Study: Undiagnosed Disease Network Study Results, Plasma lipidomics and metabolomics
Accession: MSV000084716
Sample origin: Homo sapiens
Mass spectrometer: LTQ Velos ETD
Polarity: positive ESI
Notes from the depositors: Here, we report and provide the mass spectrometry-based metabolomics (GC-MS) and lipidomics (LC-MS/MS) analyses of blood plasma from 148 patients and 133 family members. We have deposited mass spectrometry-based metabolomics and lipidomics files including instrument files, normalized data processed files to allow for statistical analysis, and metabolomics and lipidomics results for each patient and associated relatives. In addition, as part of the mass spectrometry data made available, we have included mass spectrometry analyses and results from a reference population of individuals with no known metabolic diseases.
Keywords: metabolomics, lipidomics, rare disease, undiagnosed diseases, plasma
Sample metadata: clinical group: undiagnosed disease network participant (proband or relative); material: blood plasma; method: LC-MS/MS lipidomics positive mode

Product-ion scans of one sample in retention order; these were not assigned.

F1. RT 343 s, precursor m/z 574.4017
| m/z | rel. int. |
|---|---|
| 372.2385 | 43 |
| 431.2480 | 298 |
| 471.2518 | 66 |
| 487.2980 | 999 |
| 488.9271 | 114 |
| 490.1081 | 55 |
| 492.2539 | 67 |
| 493.1525 | 79 |
| 514.2902 | 102 |
| 515.3007 | 52 |
| 516.3157 | 84 |
| 517.2156 | 43 |
| 530.8815 | 61 |
| 531.7896 | 41 |
| 542.3531 | 73 |
| 555.6134 | 62 |
| 556.5892 | 294 |
| 557.5530 | 75 |

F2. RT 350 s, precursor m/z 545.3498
| m/z | rel. int. |
|---|---|
| 184.1065 | 162 |
| 185.1531 | 157 |
| 187.0899 | 291 |
| 233.1795 | 140 |
| 265.9326 | 166 |
| 343.1458 | 268 |
| 349.3376 | 145 |
| 368.9767 | 180 |
| 371.1016 | 546 |
| 384.3349 | 209 |
| 405.0392 | 107 |
| 429.2427 | 118 |
| 445.2389 | 176 |
| 461.0095 | 373 |
| 463.3515 | 396 |
| 471.1047 | 204 |
| 485.1415 | 488 |
| 486.1148 | 246 |
| 487.0678 | 500 |
| 489.6678 | 97 |
| 501.7184 | 175 |
| 503.3681 | 122 |
| 510.3560 | 351 |
| 526.5288 | 557 |
| 527.5683 | 999 |
| 528.5275 | 401 |
| 536.5280 | 194 |
| 539.6806 | 133 |

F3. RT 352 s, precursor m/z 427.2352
| m/z | rel. int. |
|---|---|
| 111.0454 | 55 |
| 121.1428 | 45 |
| 129.0884 | 82 |
| 253.2129 | 47 |
| 267.2056 | 56 |
| 269.2357 | 560 |
| 287.2645 | 84 |
| 311.1387 | 51 |
| 315.1820 | 125 |
| 327.2644 | 43 |
| 339.1873 | 102 |
| 342.0792 | 55 |
| 342.9973 | 93 |
| 345.1316 | 999 |
| 365.2733 | 49 |
| 367.2412 | 142 |
| 369.2309 | 367 |
| 370.2505 | 131 |
| 381.3468 | 41 |
| 383.2876 | 291 |
| 384.1006 | 60 |
| 391.1575 | 86 |
| 395.3237 | 99 |
| 396.3258 | 68 |
| 408.4324 | 78 |
| 409.3807 | 569 |
| 410.4012 | 86 |

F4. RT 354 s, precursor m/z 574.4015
| m/z | rel. int. |
|---|---|
| 128.9537 | 41 |
| 319.1106 | 53 |
| 375.1724 | 999 |
| 403.3401 | 63 |
| 419.3648 | 69 |
| 420.3661 | 194 |
| 431.2349 | 798 |
| 455.1863 | 97 |
| 487.2979 | 270 |
| 520.4155 | 43 |

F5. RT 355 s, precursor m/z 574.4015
| m/z | rel. int. |
|---|---|
| 419.4315 | 124 |
| 420.3608 | 288 |
| 431.2477 | 100 |
| 451.4176 | 387 |
| 452.4261 | 999 |
| 487.3391 | 300 |
| 556.4457 | 52 |

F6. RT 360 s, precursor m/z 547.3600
| m/z | rel. int. |
|---|---|
| 263.3231 | 68 |
| 371.1400 | 199 |
| 402.1551 | 60 |
| 429.1607 | 68 |
| 433.2180 | 69 |
| 450.2264 | 94 |
| 455.1931 | 130 |
| 462.2373 | 146 |
| 463.0058 | 84 |
| 465.0232 | 162 |
| 465.9976 | 51 |
| 468.4408 | 52 |
| 487.1365 | 531 |
| 488.2411 | 176 |
| 489.2811 | 151 |
| 490.2978 | 135 |
| 503.2629 | 98 |
| 504.2338 | 188 |
| 511.3276 | 157 |
| 515.4540 | 58 |
| 516.5396 | 46 |
| 520.6834 | 51 |
| 525.2413 | 75 |
| 528.5577 | 402 |
| 529.4178 | 999 |
| 530.2793 | 682 |
| 538.5767 | 350 |
| 547.3638 | 690 |

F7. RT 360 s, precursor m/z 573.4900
| m/z | rel. int. |
|---|---|
| 402.3367 | 125 |
| 419.3629 | 999 |
| 451.3893 | 182 |

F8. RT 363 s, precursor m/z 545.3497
| m/z | rel. int. |
|---|---|
| 230.1754 | 165 |
| 299.1331 | 105 |
| 335.0828 | 136 |
| 357.1931 | 382 |
| 377.2691 | 103 |
| 387.3352 | 653 |
| 440.3421 | 255 |
| 461.2094 | 285 |
| 483.3163 | 655 |
| 484.0717 | 939 |
| 487.2064 | 665 |
| 501.3678 | 690 |
| 509.5833 | 295 |
| 512.2759 | 242 |
| 514.4343 | 321 |
| 527.5357 | 999 |

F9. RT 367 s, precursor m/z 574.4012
| m/z | rel. int. |
|---|---|
| 431.2443 | 280 |
| 432.2101 | 197 |
| 487.2629 | 999 |
| 488.2694 | 839 |

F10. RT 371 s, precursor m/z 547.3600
| m/z | rel. int. |
|---|---|
| 184.0989 | 47 |
| 234.8463 | 53 |
| 262.2824 | 68 |
| 269.1527 | 53 |
| 280.2609 | 82 |
| 368.6945 | 89 |
| 371.3606 | 65 |
| 383.6623 | 64 |
| 411.1624 | 89 |
| 461.1098 | 58 |
| 462.7982 | 120 |
| 465.2079 | 98 |
| 483.0172 | 72 |
| 484.5617 | 65 |
| 486.0110 | 140 |
| 487.2924 | 686 |
| 488.4715 | 517 |
| 489.4409 | 59 |
| 495.2971 | 93 |
| 503.0210 | 178 |
| 504.5249 | 133 |
| 511.4956 | 68 |
| 513.5319 | 72 |
| 528.6409 | 414 |
| 529.5334 | 999 |
| 530.4938 | 894 |
| 538.5031 | 145 |
| 539.4114 | 58 |

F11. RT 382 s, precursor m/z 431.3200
| m/z | rel. int. |
|---|---|
| 98.9838 | 121 |
| 128.9531 | 56 |
| 146.9817 | 461 |
| 253.1947 | 228 |
| 271.2053 | 999 |
| 285.2419 | 396 |
| 319.1073 | 53 |
| 355.2627 | 128 |
| 371.1638 | 125 |
| 375.1713 | 175 |
| 387.1912 | 71 |
| 387.2543 | 41 |
| 395.2971 | 40 |
| 413.3049 | 615 |

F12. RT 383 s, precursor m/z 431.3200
| m/z | rel. int. |
|---|---|
| 271.1973 | 153 |
| 375.1342 | 138 |
| 413.2898 | 999 |

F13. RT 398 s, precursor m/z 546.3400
| m/z | rel. int. |
|---|---|
| 104.1068 | 42 |
| 184.0732 | 999 |
| 185.0769 | 347 |
| 186.0777 | 244 |

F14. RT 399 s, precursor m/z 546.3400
| m/z | rel. int. |
|---|---|
| 184.0776 | 861 |
| 185.0813 | 320 |
| 186.0740 | 190 |
| 527.3995 | 265 |
| 528.3757 | 999 |
| 529.3713 | 267 |

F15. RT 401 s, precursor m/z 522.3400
| m/z | rel. int. |
|---|---|
| 184.0732 | 999 |
| 185.0769 | 379 |
| 186.0777 | 269 |

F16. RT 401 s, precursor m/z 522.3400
| m/z | rel. int. |
|---|---|
| 184.0566 | 924 |
| 185.0710 | 396 |
| 186.0927 | 240 |
| 503.3969 | 301 |
| 504.3672 | 999 |

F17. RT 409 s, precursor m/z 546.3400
| m/z | rel. int. |
|---|---|
| 104.1068 | 353 |
| 105.1102 | 119 |
| 167.9798 | 248 |
| 184.0733 | 999 |
| 185.0770 | 345 |
| 185.9901 | 122 |
| 186.0778 | 210 |
| 485.2035 | 279 |
| 503.2145 | 141 |
| 528.3357 | 67 |

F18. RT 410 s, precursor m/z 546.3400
| m/z | rel. int. |
|---|---|
| 184.0782 | 236 |
| 185.0925 | 91 |
| 186.0790 | 47 |
| 485.2427 | 241 |
| 527.3844 | 373 |
| 528.3911 | 999 |
| 529.3793 | 147 |

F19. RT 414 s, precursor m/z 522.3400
| m/z | rel. int. |
|---|---|
| 104.1068 | 430 |
| 105.1101 | 133 |
| 184.0732 | 999 |
| 185.0770 | 373 |
| 186.0776 | 252 |
| 504.3356 | 118 |
| 522.3455 | 238 |

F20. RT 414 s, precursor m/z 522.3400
| m/z | rel. int. |
|---|---|
| 184.0201 | 264 |
| 185.0233 | 106 |
| 186.0126 | 46 |
| 503.3410 | 352 |
| 504.3171 | 999 |

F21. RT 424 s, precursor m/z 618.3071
| m/z | rel. int. |
|---|---|
| 461.3670 | 50 |
| 502.3387 | 60 |
| 515.2331 | 52 |
| 557.2458 | 41 |
| 558.3132 | 999 |
| 599.5980 | 41 |
| 600.5281 | 90 |
| 601.4601 | 55 |

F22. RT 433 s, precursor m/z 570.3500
| m/z | rel. int. |
|---|---|
| 184.0296 | 848 |
| 371.2643 | 58 |
| 489.2663 | 74 |
| 510.2646 | 132 |
| 511.3011 | 116 |
| 552.3352 | 999 |
| 553.3948 | 256 |

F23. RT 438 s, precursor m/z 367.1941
| m/z | rel. int. |
|---|---|
| 213.2490 | 58 |
| 279.1583 | 79 |
| 280.2289 | 160 |
| 307.2500 | 73 |
| 321.3601 | 58 |
| 325.3589 | 67 |
| 326.1547 | 999 |
| 331.3326 | 109 |
| 349.3006 | 538 |
| 350.3471 | 161 |

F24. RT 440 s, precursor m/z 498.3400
| m/z | rel. int. |
|---|---|
| 184.0732 | 999 |
| 185.0769 | 392 |
| 186.0777 | 327 |

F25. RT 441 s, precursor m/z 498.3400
| m/z | rel. int. |
|---|---|
| 184.0244 | 876 |
| 185.0120 | 384 |
| 186.0139 | 263 |
| 478.3429 | 48 |
| 479.3587 | 310 |
| 480.3124 | 999 |

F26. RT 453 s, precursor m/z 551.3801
| m/z | rel. int. |
|---|---|
| 146.9818 | 999 |
| 346.3333 | 548 |
| 368.3155 | 50 |
| 492.3074 | 972 |
| 551.3818 | 193 |

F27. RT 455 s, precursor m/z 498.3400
| m/z | rel. int. |
|---|---|
| 104.1067 | 434 |
| 105.1100 | 140 |
| 184.0732 | 999 |
| 185.0769 | 366 |
| 186.0776 | 272 |
| 480.3354 | 78 |
| 498.3455 | 148 |

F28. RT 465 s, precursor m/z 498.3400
| m/z | rel. int. |
|---|---|
| 104.1068 | 437 |
| 105.1101 | 139 |
| 184.0734 | 999 |
| 185.0771 | 415 |
| 186.0778 | 329 |
| 437.2035 | 93 |
| 480.3366 | 109 |
| 498.3461 | 299 |

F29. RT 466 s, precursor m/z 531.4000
| m/z | rel. int. |
|---|---|
| 104.1068 | 482 |
| 105.1101 | 160 |
| 184.0733 | 999 |
| 185.0770 | 374 |
| 186.0778 | 288 |
| 513.3948 | 163 |
| 531.4052 | 658 |

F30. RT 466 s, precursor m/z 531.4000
| m/z | rel. int. |
|---|---|
| 184.0888 | 302 |
| 185.0967 | 130 |
| 186.1704 | 55 |
| 511.5213 | 50 |
| 512.4346 | 622 |
| 513.4158 | 999 |

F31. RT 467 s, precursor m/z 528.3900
| m/z | rel. int. |
|---|---|
| 99.0897 | 45 |
| 104.1067 | 392 |
| 124.8925 | 50 |
| 162.0616 | 57 |
| 184.0732 | 999 |
| 185.0884 | 61 |
| 192.8121 | 59 |
| 313.7005 | 49 |
| 345.3216 | 63 |
| 383.3126 | 49 |
| 450.9292 | 58 |
| 473.1411 | 69 |
| 510.3834 | 70 |

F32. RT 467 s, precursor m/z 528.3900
| m/z | rel. int. |
|---|---|
| 183.9870 | 306 |
| 510.3541 | 272 |
| 511.3491 | 999 |

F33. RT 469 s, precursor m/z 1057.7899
| m/z | rel. int. |
|---|---|
| 104.1068 | 564 |
| 184.0732 | 980 |
| 511.3889 | 188 |
| 529.3992 | 999 |

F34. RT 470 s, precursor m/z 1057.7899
| m/z | rel. int. |
|---|---|
| 511.4316 | 166 |
| 529.4341 | 999 |
| 543.4203 | 77 |
| 632.5374 | 319 |

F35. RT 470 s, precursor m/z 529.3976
| m/z | rel. int. |
|---|---|
| 104.1067 | 380 |
| 105.1101 | 90 |
| 184.0732 | 999 |
| 185.0768 | 224 |
| 512.3920 | 107 |

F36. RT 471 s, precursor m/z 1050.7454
| m/z | rel. int. |
|---|---|
| 104.1068 | 570 |
| 184.0733 | 999 |
| 504.3450 | 94 |
| 511.3890 | 99 |
| 522.3553 | 486 |
| 529.3994 | 504 |

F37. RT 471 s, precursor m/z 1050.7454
| m/z | rel. int. |
|---|---|
| 504.3017 | 141 |
| 511.3594 | 178 |
| 522.3029 | 999 |
| 528.6017 | 51 |
| 529.3440 | 976 |
| 536.3275 | 66 |
| 543.3684 | 74 |
| 625.4103 | 317 |
| 632.4180 | 331 |

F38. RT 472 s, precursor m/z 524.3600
| m/z | rel. int. |
|---|---|
| 184.0361 | 198 |
| 185.0631 | 83 |
| 186.0758 | 52 |
| 504.3487 | 45 |
| 505.4558 | 200 |
| 506.3727 | 999 |

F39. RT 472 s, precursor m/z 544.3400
| m/z | rel. int. |
|---|---|
| 104.1068 | 435 |
| 146.9818 | 42 |
| 485.2635 | 999 |
| 544.3369 | 188 |

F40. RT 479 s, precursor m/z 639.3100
| m/z | rel. int. |
|---|---|
| 393.0865 | 48 |
| 394.0895 | 82 |
| 395.0917 | 65 |
| 526.1835 | 146 |
| 527.1865 | 309 |
| 582.2465 | 224 |
| 583.2493 | 999 |
| 639.3123 | 147 |

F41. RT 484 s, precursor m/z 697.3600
| m/z | rel. int. |
|---|---|
| 637.4362 | 999 |
| 638.4031 | 324 |
| 639.0436 | 42 |
| 659.4224 | 68 |

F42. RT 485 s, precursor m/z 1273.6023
| m/z | rel. int. |
|---|---|
| 393.0870 | 104 |
| 525.1807 | 301 |
| 581.2426 | 999 |
| 637.3057 | 216 |

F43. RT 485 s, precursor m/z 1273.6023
| m/z | rel. int. |
|---|---|
| 525.1879 | 152 |
| 581.2672 | 397 |
| 637.3516 | 999 |

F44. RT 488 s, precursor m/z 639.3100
| m/z | rel. int. |
|---|---|
| 393.0859 | 51 |
| 394.0895 | 79 |
| 395.0916 | 70 |
| 526.1841 | 144 |
| 527.1861 | 297 |
| 582.2463 | 207 |
| 583.2490 | 999 |
| 639.3114 | 153 |

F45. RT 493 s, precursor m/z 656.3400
| m/z | rel. int. |
|---|---|
| 571.2688 | 146 |
| 575.2457 | 44 |
| 597.2805 | 100 |
| 598.2775 | 68 |
| 599.3419 | 87 |
| 600.2774 | 211 |
| 639.2611 | 999 |

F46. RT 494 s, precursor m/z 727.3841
| m/z | rel. int. |
|---|---|
| 125.0356 | 42 |
| 158.1902 | 43 |
| 208.1477 | 46 |
| 352.6544 | 45 |
| 369.1819 | 316 |
| 391.6674 | 43 |
| 436.8689 | 44 |
| 525.1549 | 92 |
| 540.5706 | 44 |
| 557.2045 | 184 |
| 580.7113 | 47 |
| 613.2697 | 865 |
| 650.5912 | 43 |
| 658.7436 | 58 |
| 669.3319 | 999 |
| 727.3898 | 69 |

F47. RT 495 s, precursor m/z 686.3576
| m/z | rel. int. |
|---|---|
| 128.9541 | 77 |
| 171.8567 | 54 |
| 184.0733 | 392 |
| 189.0306 | 69 |
| 226.0643 | 103 |
| 230.0938 | 239 |
| 241.0621 | 103 |
| 245.0941 | 194 |
| 249.9772 | 90 |
| 300.1426 | 55 |
| 329.9414 | 49 |
| 342.2611 | 50 |
| 369.1877 | 63 |
| 386.2094 | 999 |
| 401.2080 | 610 |
| 414.3169 | 44 |
| 468.1433 | 233 |
| 523.9770 | 50 |
| 609.9573 | 48 |
| 613.2649 | 111 |
| 669.3362 | 70 |

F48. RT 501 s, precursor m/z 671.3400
| m/z | rel. int. |
|---|---|
| 181.0259 | 162 |
| 182.0292 | 51 |
| 245.0936 | 55 |
| 283.1089 | 64 |
| 284.1125 | 65 |
| 313.1199 | 153 |
| 314.1232 | 185 |
| 315.1257 | 89 |
| 369.1820 | 384 |
| 370.1858 | 615 |
| 371.1885 | 419 |
| 557.2045 | 47 |
| 558.2100 | 274 |
| 559.2119 | 431 |
| 614.2712 | 358 |
| 615.2747 | 999 |
| 671.3371 | 538 |

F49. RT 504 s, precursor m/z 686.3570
| m/z | rel. int. |
|---|---|
| 184.0671 | 66 |
| 468.2048 | 70 |
| 504.4250 | 44 |
| 532.5302 | 40 |
| 583.1917 | 60 |
| 601.2468 | 94 |
| 604.1522 | 62 |
| 626.1694 | 92 |
| 627.3878 | 158 |
| 628.4924 | 100 |
| 669.3896 | 999 |

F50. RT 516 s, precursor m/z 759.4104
| m/z | rel. int. |
|---|---|
| 184.0731 | 102 |
| 189.0309 | 51 |
| 241.0625 | 110 |
| 245.0936 | 167 |
| 401.2081 | 999 |
| 701.3565 | 111 |

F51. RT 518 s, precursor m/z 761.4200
| m/z | rel. int. |
|---|---|
| 99.1088 | 43 |
| 128.9535 | 79 |
| 138.8992 | 58 |
| 184.0733 | 907 |
| 185.0053 | 50 |
| 189.0326 | 74 |
| 241.0622 | 155 |
| 242.0635 | 73 |
| 245.0935 | 250 |
| 246.0974 | 132 |
| 247.0951 | 69 |
| 254.9877 | 48 |
| 339.3414 | 44 |
| 339.3834 | 42 |
| 376.4316 | 61 |
| 391.0784 | 42 |
| 401.2083 | 781 |
| 402.2120 | 999 |
| 403.2145 | 927 |
| 460.0946 | 50 |
| 585.1054 | 46 |
| 587.8954 | 46 |
| 609.3972 | 42 |
| 677.2953 | 84 |
| 703.3643 | 269 |
| 709.5075 | 47 |
